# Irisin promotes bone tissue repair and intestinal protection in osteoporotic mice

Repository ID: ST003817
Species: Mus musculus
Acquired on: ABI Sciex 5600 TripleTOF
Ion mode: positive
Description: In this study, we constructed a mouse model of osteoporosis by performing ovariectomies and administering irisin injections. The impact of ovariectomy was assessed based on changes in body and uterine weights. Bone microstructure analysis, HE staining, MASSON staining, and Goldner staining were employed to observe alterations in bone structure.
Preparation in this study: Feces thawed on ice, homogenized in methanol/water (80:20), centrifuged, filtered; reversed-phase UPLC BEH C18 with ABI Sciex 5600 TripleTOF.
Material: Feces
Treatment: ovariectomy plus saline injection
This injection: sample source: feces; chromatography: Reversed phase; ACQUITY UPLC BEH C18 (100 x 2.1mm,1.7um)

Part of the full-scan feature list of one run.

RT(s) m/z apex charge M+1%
509 227.6167 1.6e6 - -
509 384.2416 1.5e6 2 49
509 813.6828 1.4e6 - -
509 396.3107 1.2e6 1 29
509 248.1299 9.7e5 2 31
509 559.3832 9.4e5 2 52
509 369.3518 8.8e5 - -
511 467.3328 5.1e6 1 17
512 399.3261 8.7e5 - -
514 100.1089 7.7e5 - -
514 425.3416 1.7e6 1 33
520 151.0753 8.5e5 - -
521 431.3524 2.7e6 1 29
523 100.1089 9.4e5 - -
524 329.2475 4.2e6 1 22
525 110.5219 9.9e5 - -
526 329.2686 2.7e6 1 18
526 487.3058 9.8e5 1 35
526 237.2214 8.7e5 - -
528 443.3522 1.7e6 1 30
528 492.3449 1.2e6 - -
528 110.5219 9.2e5 - -
530 383.3309 1.1e6 1 27
530 289.2527 7.7e5 - -
531 508.3763 2.1e6 - -
531 365.3204 9.2e5 1 40
533 112.5198 8.2e5 - -
533 352.3211 1.0e6 - -
534 488.4461 7.4e5 1 31
535 287.2369 1.0e6 - -
535 361.1672 7.1e5 - -
536 314.3054 2.3e6 1 17
538 563.2649 5.8e6 1 40
538 468.3452 2.2e6 - -
540 394.3317 1.6e6 - -
540 273.7646 7.8e5 2 31
542 110.5219 7.9e5 - -
543 395.3264 9.8e5 1 23
543 226.1459 7.2e5 2 35
544 331.2844 5.7e6 1 20
544 834.6001 4.4e6 1 49
544 313.2737 3.6e6 1 20
544 87.3997 2.8e6 - -
544 758.5687 2.8e6 1 49
544 734.5697 2.3e6 1 43
544 235.1322 1.9e6 2 31
544 234.1320 1.6e6 2 27
544 784.5847 1.4e6 1 52
544 90.0664 1.3e6 - -
544 87.5112 1.3e6 - -
544 84.5091 1.3e6 - -
544 772.5845 9.7e5 - -
544 255.6455 8.5e5 2 26
544 837.6185 7.8e5 1 62
544 236.1299 7.3e5 - -
544 188.0005 7.2e5 - -
544 800.6158 7.1e5 1 53
545 281.2475 1.4e6 - -
545 337.1672 1.0e6 - -
545 239.2369 8.1e5 - -
545 541.5388 7.2e5 - -
548 494.5659 4.4e6 1 37
548 459.3468 2.0e6 1 32
549 228.2323 1.4e6 1 18
551 512.5041 1.5e6 1 36
552 356.3159 7.3e5 - -
553 270.2794 2.5e6 - -
554 303.2895 7.4e5 - -
555 718.5828 1.9e6 - -
555 445.3677 1.3e6 1 36
555 165.0910 1.2e6 - -
556 484.4724 7.3e5 - -
557 540.5351 2.0e6 - -
557 836.6136 1.7e6 - -
557 719.5863 8.5e5 - -
557 218.6405 8.5e5 - -
557 247.1399 7.4e5 - -
558 265.2527 3.8e6 1 22
558 248.1401 2.2e6 2 30
558 385.2601 1.2e6 2 45
558 384.2598 1.1e6 2 50
558 249.1377 8.4e5 2 34
559 227.6267 1.2e6 - -
559 247.2421 7.1e5 - -
559 226.6266 1.6e6 - -
559 100.1158 1.2e6 - -
559 399.3261 7.7e5 1 38
561 441.3364 7.4e5 1 40
564 541.5669 4.6e6 1 38
564 189.1639 2.8e6 1 18
564 217.1953 2.7e6 1 23
564 177.1639 1.8e6 1 14
564 193.1588 1.3e6 - -
564 163.1482 7.0e5 - -
565 203.1795 1.5e6 1 16
565 382.3318 9.1e5 - -
567 331.2634 8.6e5 - -
568 395.3683 2.5e6 1 30
568 367.3361 2.5e6 1 28
568 296.2948 1.2e6 1 19
